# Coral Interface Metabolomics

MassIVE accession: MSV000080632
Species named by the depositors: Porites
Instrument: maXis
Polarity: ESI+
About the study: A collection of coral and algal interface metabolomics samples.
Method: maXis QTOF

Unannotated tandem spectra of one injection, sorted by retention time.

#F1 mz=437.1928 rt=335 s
107.082 (56)
108.091 (62)
120.088 (68)
137.084 (79)
154.071 (58)
223.089 (74)
274.121 (56)
303.116 (80)
304.129 (107)
437.193 (999)

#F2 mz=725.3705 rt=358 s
190.168 (153)
191.905 (129)
209.122 (139)
288.235 (133)
296.954 (216)
350.923 (185)
352.914 (139)
563.311 (151)
564.319 (147)
725.369 (999)

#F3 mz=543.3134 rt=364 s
133.046 (157)
177.020 (129)
184.070 (999)
185.079 (133)
195.085 (144)
243.029 (137)
261.043 (133)
345.151 (122)
358.027 (140)
358.151 (142)

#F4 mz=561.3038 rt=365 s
91.053 (124)
104.106 (124)
132.103 (139)
193.926 (129)
337.096 (126)
338.128 (152)
356.224 (148)
401.250 (131)
432.874 (188)
561.303 (999)

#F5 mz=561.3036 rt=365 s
146.062 (87)
173.044 (83)
208.993 (93)
243.289 (86)
263.113 (98)
279.173 (83)
314.295 (86)
370.302 (80)
444.249 (86)
561.301 (999)

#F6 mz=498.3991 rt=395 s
95.082 (176)
104.103 (378)
105.107 (172)
172.952 (172)
237.149 (179)
253.113 (160)
281.123 (183)
371.165 (160)
445.266 (999)
446.280 (262)

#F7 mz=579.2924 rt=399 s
191.066 (99)
298.238 (126)
301.141 (999)
302.141 (177)
311.205 (109)
319.259 (103)
330.958 (114)
353.274 (170)
371.227 (99)
453.830 (114)

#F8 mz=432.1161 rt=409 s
189.076 (228)
216.064 (241)
256.130 (238)
284.123 (317)
294.980 (999)
296.980 (813)
353.195 (176)
400.346 (154)
404.108 (171)
432.113 (238)

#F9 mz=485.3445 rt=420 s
82.941 (105)
97.026 (97)
107.043 (117)
181.090 (94)
196.927 (97)
198.014 (94)
202.127 (110)
287.161 (102)
337.094 (115)
485.343 (999)

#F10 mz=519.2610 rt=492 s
135.079 (102)
175.058 (89)
192.886 (113)
198.873 (137)
319.184 (94)
363.176 (110)
377.150 (94)
459.292 (92)
499.327 (118)
519.261 (999)

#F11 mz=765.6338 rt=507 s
125.095 (145)
198.866 (150)
353.301 (999)
354.302 (245)
365.786 (152)
402.309 (134)
410.227 (130)
437.280 (132)
548.614 (160)
550.612 (210)

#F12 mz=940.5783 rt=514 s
190.014 (173)
241.074 (162)
311.169 (165)
327.261 (167)
500.485 (484)
518.493 (999)
632.163 (173)
632.553 (165)
641.383 (173)
782.450 (173)

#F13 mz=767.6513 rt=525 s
151.009 (196)
272.166 (165)
367.315 (999)
368.324 (223)
374.733 (184)
396.795 (199)
488.654 (191)
550.612 (204)
552.688 (204)
608.566 (179)

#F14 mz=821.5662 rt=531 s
299.294 (49)
367.318 (118)
395.312 (170)
396.321 (69)
475.241 (876)
476.240 (246)
477.237 (999)
478.085 (63)
478.241 (379)
479.249 (102)

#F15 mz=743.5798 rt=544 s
201.111 (104)
301.140 (109)
366.830 (109)
367.776 (208)
369.780 (239)
370.741 (244)
413.266 (999)
414.275 (290)
422.782 (115)
427.739 (113)

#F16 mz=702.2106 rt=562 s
223.061 (344)
224.068 (243)
281.054 (269)
285.007 (217)
299.056 (415)
355.069 (999)
356.067 (221)
359.024 (629)
360.029 (271)
372.102 (217)

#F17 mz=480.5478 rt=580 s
99.079 (75)
106.050 (76)
111.067 (75)
138.908 (77)
158.156 (78)
242.276 (80)
256.256 (155)
270.316 (72)
270.974 (80)
480.550 (999)

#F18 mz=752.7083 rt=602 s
254.814 (370)
256.821 (297)
374.732 (275)
376.732 (425)
429.737 (254)
430.694 (999)
432.692 (857)
434.685 (351)
483.695 (434)
488.660 (422)

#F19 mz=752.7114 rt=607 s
372.738 (707)
374.736 (720)
428.703 (427)
430.697 (882)
432.695 (999)
434.687 (475)
485.695 (307)
486.657 (274)
488.652 (440)
490.652 (365)

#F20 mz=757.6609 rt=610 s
254.824 (467)
256.816 (423)
372.743 (340)
428.702 (289)
430.694 (764)
432.693 (999)
434.689 (466)
436.688 (511)
488.653 (584)
490.651 (885)

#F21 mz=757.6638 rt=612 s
314.769 (295)
370.743 (521)
374.730 (320)
428.706 (541)
432.691 (941)
434.694 (497)
488.656 (886)
490.652 (999)
546.608 (673)
548.606 (461)

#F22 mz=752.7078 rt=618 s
374.733 (408)
427.737 (389)
428.696 (316)
430.695 (920)
432.692 (999)
434.696 (372)
436.691 (289)
480.736 (350)
488.653 (580)
490.655 (489)

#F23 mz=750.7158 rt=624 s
372.739 (445)
374.733 (302)
427.735 (411)
428.695 (348)
430.697 (999)
432.689 (839)
434.690 (436)
483.694 (327)
485.698 (313)
486.655 (350)

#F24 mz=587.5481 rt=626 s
185.046 (160)
198.862 (166)
208.892 (158)
213.012 (183)
250.247 (160)
254.817 (160)
256.818 (351)
257.089 (163)
528.215 (188)
587.544 (999)

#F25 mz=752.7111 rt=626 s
370.742 (311)
372.735 (377)
374.738 (337)
430.697 (686)
432.693 (999)
434.688 (323)
485.697 (234)
486.658 (250)
488.654 (539)
490.653 (259)

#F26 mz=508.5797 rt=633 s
80.951 (102)
217.026 (98)
219.122 (126)
233.025 (102)
273.121 (93)
287.183 (115)
297.678 (114)
420.220 (101)
470.232 (98)
508.584 (999)

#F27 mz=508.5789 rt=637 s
125.072 (122)
149.134 (134)
198.859 (203)
244.117 (132)
244.851 (126)
287.777 (115)
351.108 (122)
391.155 (130)
505.325 (160)
508.580 (999)

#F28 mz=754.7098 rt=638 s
254.819 (275)
372.736 (332)
374.732 (277)
376.735 (329)
428.691 (307)
430.698 (630)
432.691 (999)
434.689 (547)
486.653 (338)
488.652 (870)

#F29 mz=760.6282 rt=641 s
256.821 (519)
258.828 (455)
374.728 (412)
430.700 (406)
434.689 (538)
488.656 (547)
490.655 (913)
546.614 (557)
548.616 (999)
585.347 (513)

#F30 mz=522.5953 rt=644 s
147.118 (142)
161.075 (142)
168.036 (142)
211.090 (144)
260.818 (130)
269.849 (158)
296.123 (137)
519.257 (154)
520.590 (300)
522.594 (999)

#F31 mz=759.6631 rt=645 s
254.822 (500)
314.782 (435)
372.738 (319)
430.697 (401)
434.688 (287)
488.653 (425)
490.653 (999)
544.620 (263)
546.615 (827)
548.609 (515)

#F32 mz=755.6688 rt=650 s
254.828 (201)
258.815 (201)
372.736 (201)
430.695 (398)
432.693 (835)
434.693 (388)
436.686 (213)
486.653 (212)
488.655 (999)
490.652 (913)

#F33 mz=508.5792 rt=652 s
80.961 (130)
153.046 (122)
206.120 (120)
256.287 (126)
259.122 (128)
278.973 (136)
282.282 (242)
305.125 (114)
359.155 (126)
508.579 (999)

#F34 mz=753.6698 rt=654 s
254.821 (440)
256.821 (351)
374.730 (419)
430.697 (987)
432.694 (999)
434.695 (370)
485.697 (311)
486.656 (448)
488.658 (823)
490.652 (457)

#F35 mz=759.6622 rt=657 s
256.819 (272)
370.742 (327)
432.693 (394)
488.658 (265)
490.651 (832)
492.651 (999)
544.612 (425)
546.610 (303)
548.610 (648)
550.602 (451)

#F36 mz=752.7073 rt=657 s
312.777 (247)
374.735 (466)
430.699 (529)
432.692 (938)
434.690 (339)
485.693 (249)
486.654 (502)
487.691 (245)
488.656 (999)
490.651 (597)

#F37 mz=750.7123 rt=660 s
254.825 (291)
370.739 (270)
372.733 (335)
374.734 (841)
376.736 (329)
427.739 (411)
428.699 (521)
430.697 (999)
432.692 (758)
434.686 (320)

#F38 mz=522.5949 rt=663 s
85.098 (69)
196.862 (54)
256.260 (57)
264.266 (96)
268.257 (42)
270.313 (102)
282.274 (53)
298.352 (56)
520.582 (51)
522.594 (999)

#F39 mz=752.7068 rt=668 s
372.740 (269)
376.741 (268)
427.735 (198)
430.698 (999)
432.693 (883)
434.692 (371)
483.697 (239)
485.695 (307)
486.659 (436)
488.659 (583)

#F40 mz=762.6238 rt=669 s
254.824 (341)
256.819 (331)
370.737 (406)
430.695 (315)
434.693 (394)
488.663 (376)
490.654 (670)
494.651 (347)
548.612 (999)
550.611 (459)

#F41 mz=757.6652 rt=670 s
256.821 (264)
374.735 (358)
430.702 (333)
432.696 (512)
434.690 (356)
436.687 (356)
488.655 (870)
490.652 (999)
544.616 (267)
548.605 (210)

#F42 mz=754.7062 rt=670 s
256.821 (317)
376.738 (242)
428.698 (501)
430.698 (669)
432.693 (999)
434.690 (431)
485.698 (273)
486.658 (513)
488.657 (963)
490.654 (423)

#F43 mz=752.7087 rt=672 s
256.820 (249)
370.737 (311)
374.734 (393)
376.728 (244)
430.697 (847)
432.695 (999)
434.692 (339)
483.706 (317)
486.653 (498)
488.655 (838)

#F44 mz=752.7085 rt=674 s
372.733 (311)
374.739 (233)
428.697 (388)
430.697 (999)
432.692 (872)
434.692 (759)
483.707 (308)
485.693 (384)
486.653 (250)
488.656 (652)

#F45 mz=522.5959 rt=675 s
80.943 (25)
82.945 (23)
87.972 (24)
99.115 (25)
186.884 (23)
270.313 (55)
273.029 (23)
322.077 (22)
346.198 (23)
522.596 (999)

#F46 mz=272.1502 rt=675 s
124.087 (250)
131.056 (172)
148.087 (415)
157.083 (163)
189.114 (206)
190.121 (159)
201.142 (156)
230.138 (999)
231.115 (167)
231.140 (224)

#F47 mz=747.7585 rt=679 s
256.824 (618)
369.784 (476)
372.739 (842)
374.737 (566)
425.745 (540)
427.743 (476)
428.699 (876)
430.701 (999)
480.750 (412)
483.700 (510)

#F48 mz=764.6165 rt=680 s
196.864 (483)
254.824 (999)
256.821 (891)
372.739 (542)
430.695 (699)
432.693 (638)
434.692 (473)
490.656 (552)
548.613 (766)
550.605 (842)

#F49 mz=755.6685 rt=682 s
254.822 (201)
372.731 (210)
374.733 (296)
376.731 (329)
430.698 (559)
432.692 (619)
434.693 (348)
486.659 (417)
487.692 (289)
488.655 (999)

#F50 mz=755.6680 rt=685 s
254.822 (352)
374.738 (239)
430.695 (469)
432.692 (672)
434.690 (259)
485.692 (161)
486.653 (220)
488.651 (999)
544.611 (143)
546.604 (223)

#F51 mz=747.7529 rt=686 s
254.822 (401)
367.780 (401)
369.776 (524)
370.744 (425)
372.736 (688)
374.737 (802)
425.740 (785)
428.702 (681)
430.695 (999)
478.741 (351)

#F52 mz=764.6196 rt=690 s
196.865 (366)
372.736 (345)
430.698 (401)
432.690 (593)
492.653 (325)
546.613 (312)
548.609 (674)
550.611 (999)
604.574 (397)
606.568 (332)

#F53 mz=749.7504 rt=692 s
370.740 (342)
374.732 (436)
425.739 (429)
427.737 (484)
428.697 (844)
430.696 (910)
432.690 (999)
434.688 (342)
483.691 (385)
486.664 (370)

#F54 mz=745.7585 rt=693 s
367.784 (378)
369.780 (321)
370.746 (428)
371.786 (269)
372.738 (661)
374.737 (999)
427.738 (347)
428.702 (317)
430.700 (428)
478.736 (416)

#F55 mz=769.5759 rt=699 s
548.613 (293)
550.620 (320)
552.602 (341)
606.572 (999)
608.566 (576)
610.566 (424)
662.531 (381)
664.527 (352)
666.527 (291)
720.496 (310)

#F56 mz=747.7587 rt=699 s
254.826 (267)
369.779 (259)
370.740 (287)
372.739 (999)
374.737 (733)
423.748 (252)
427.739 (488)
428.702 (802)
430.699 (807)
432.698 (416)

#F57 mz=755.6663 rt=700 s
256.822 (332)
314.784 (250)
372.738 (316)
430.695 (635)
432.693 (610)
434.688 (580)
436.687 (284)
486.661 (266)
488.658 (999)
546.604 (231)

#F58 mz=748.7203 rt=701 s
369.778 (213)
372.739 (899)
374.735 (516)
376.733 (483)
425.737 (252)
427.739 (399)
428.703 (315)
430.696 (999)
432.695 (444)
486.658 (262)

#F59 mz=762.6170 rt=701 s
254.820 (435)
312.777 (315)
430.694 (423)
432.690 (733)
488.655 (725)
490.650 (720)
492.653 (526)
546.611 (708)
548.610 (968)
550.606 (999)

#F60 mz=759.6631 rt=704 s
256.819 (476)
372.737 (598)
430.693 (525)
432.700 (407)
436.690 (304)
488.653 (664)
490.651 (836)
492.654 (999)
546.617 (697)
548.610 (868)

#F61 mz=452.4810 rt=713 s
70.976 (178)
88.071 (138)
167.048 (151)
203.095 (147)
228.228 (525)
237.124 (143)
241.040 (143)
242.292 (154)
256.260 (378)
452.482 (999)

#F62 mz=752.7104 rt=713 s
254.823 (350)
256.818 (544)
372.738 (461)
374.732 (393)
430.699 (903)
432.693 (999)
434.691 (628)
486.657 (581)
488.655 (813)
490.651 (395)

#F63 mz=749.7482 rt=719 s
370.741 (342)
372.737 (416)
374.734 (636)
427.735 (893)
428.700 (593)
429.732 (597)
430.695 (999)
432.690 (416)
483.700 (326)
486.657 (331)

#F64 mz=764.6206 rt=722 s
254.822 (602)
256.820 (882)
430.697 (511)
432.696 (739)
488.655 (589)
490.652 (604)
492.651 (680)
548.609 (610)
550.606 (999)
606.573 (412)

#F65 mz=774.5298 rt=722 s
196.865 (403)
198.857 (603)
254.825 (581)
256.822 (999)
258.819 (353)
372.738 (617)
374.737 (520)
430.696 (579)
432.697 (578)
490.652 (429)

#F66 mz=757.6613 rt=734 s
254.824 (577)
258.820 (267)
428.698 (291)
430.694 (488)
432.691 (825)
434.688 (345)
436.686 (232)
488.653 (999)
546.614 (539)
548.607 (455)

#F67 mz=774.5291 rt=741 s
256.822 (279)
490.653 (259)
546.622 (290)
550.613 (323)
608.568 (418)
610.566 (259)
614.560 (292)
666.525 (999)
668.526 (307)
722.486 (256)

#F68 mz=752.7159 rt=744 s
254.824 (365)
372.741 (462)
374.739 (492)
430.700 (701)
432.696 (924)
434.692 (643)
485.700 (503)
486.661 (489)
488.656 (999)
490.654 (616)

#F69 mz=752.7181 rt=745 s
256.818 (274)
372.734 (329)
428.699 (453)
430.698 (588)
432.694 (999)
434.693 (215)
483.696 (275)
486.662 (306)
488.654 (431)
490.654 (279)

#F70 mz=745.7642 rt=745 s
367.784 (325)
370.744 (415)
372.738 (999)
374.739 (257)
423.748 (261)
425.738 (530)
427.738 (317)
428.706 (247)
430.698 (508)
482.745 (209)

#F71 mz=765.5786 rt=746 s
254.822 (442)
256.822 (652)
258.816 (296)
312.782 (305)
430.697 (510)
432.697 (542)
434.687 (353)
492.661 (322)
548.611 (529)
550.608 (999)

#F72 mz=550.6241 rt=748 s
80.946 (122)
138.907 (152)
150.071 (122)
172.097 (135)
209.074 (124)
243.033 (131)
354.992 (129)
548.356 (139)
548.819 (129)
550.632 (999)

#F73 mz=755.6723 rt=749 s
372.738 (310)
374.736 (401)
430.699 (434)
432.693 (864)
436.690 (277)
486.662 (501)
488.655 (999)
490.653 (879)
544.600 (284)
546.619 (283)

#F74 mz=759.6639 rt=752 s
256.821 (362)
258.815 (279)
428.696 (424)
432.692 (267)
486.659 (401)
488.654 (999)
490.654 (863)
492.650 (428)
544.616 (274)
546.610 (389)

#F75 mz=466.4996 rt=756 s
80.947 (244)
88.074 (172)
91.051 (211)
104.007 (200)
148.015 (144)
176.060 (225)
215.223 (144)
242.248 (795)
392.122 (163)
466.502 (999)

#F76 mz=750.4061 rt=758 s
374.734 (283)
427.737 (285)
428.701 (280)
430.699 (600)
432.694 (584)
488.658 (288)
709.379 (999)
710.380 (626)
711.385 (575)
712.385 (288)

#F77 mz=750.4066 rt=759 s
256.823 (219)
374.738 (231)
428.702 (150)
430.698 (397)
432.693 (266)
434.691 (162)
709.382 (999)
710.383 (504)
711.380 (544)
712.383 (212)

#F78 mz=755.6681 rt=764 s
256.822 (354)
299.060 (655)
359.028 (450)
430.698 (334)
432.697 (999)
434.691 (475)
486.662 (339)
488.653 (473)
490.652 (793)
492.654 (497)

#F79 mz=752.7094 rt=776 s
256.820 (335)
370.742 (607)
372.735 (315)
428.706 (376)
430.696 (999)
432.693 (835)
434.691 (392)
486.654 (686)
488.655 (790)
490.660 (438)

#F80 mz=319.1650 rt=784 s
118.066 (117)
212.100 (256)
213.114 (243)
214.110 (119)
224.096 (124)
236.101 (137)
237.118 (185)
238.113 (166)
278.141 (140)
319.167 (999)

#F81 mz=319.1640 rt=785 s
122.077 (84)
212.141 (100)
213.113 (320)
236.099 (198)
237.111 (192)
238.107 (139)
278.136 (193)
279.142 (98)
291.140 (90)
319.162 (999)

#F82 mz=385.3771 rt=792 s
85.104 (187)
95.086 (151)
217.134 (140)
235.072 (155)
245.122 (140)
263.125 (133)
288.125 (133)
324.324 (999)
325.333 (249)
367.187 (146)

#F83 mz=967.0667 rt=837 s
241.102 (162)
354.207 (139)
434.500 (130)
525.669 (128)
628.769 (123)
633.534 (150)
727.634 (121)
902.258 (137)
922.009 (999)
923.006 (137)
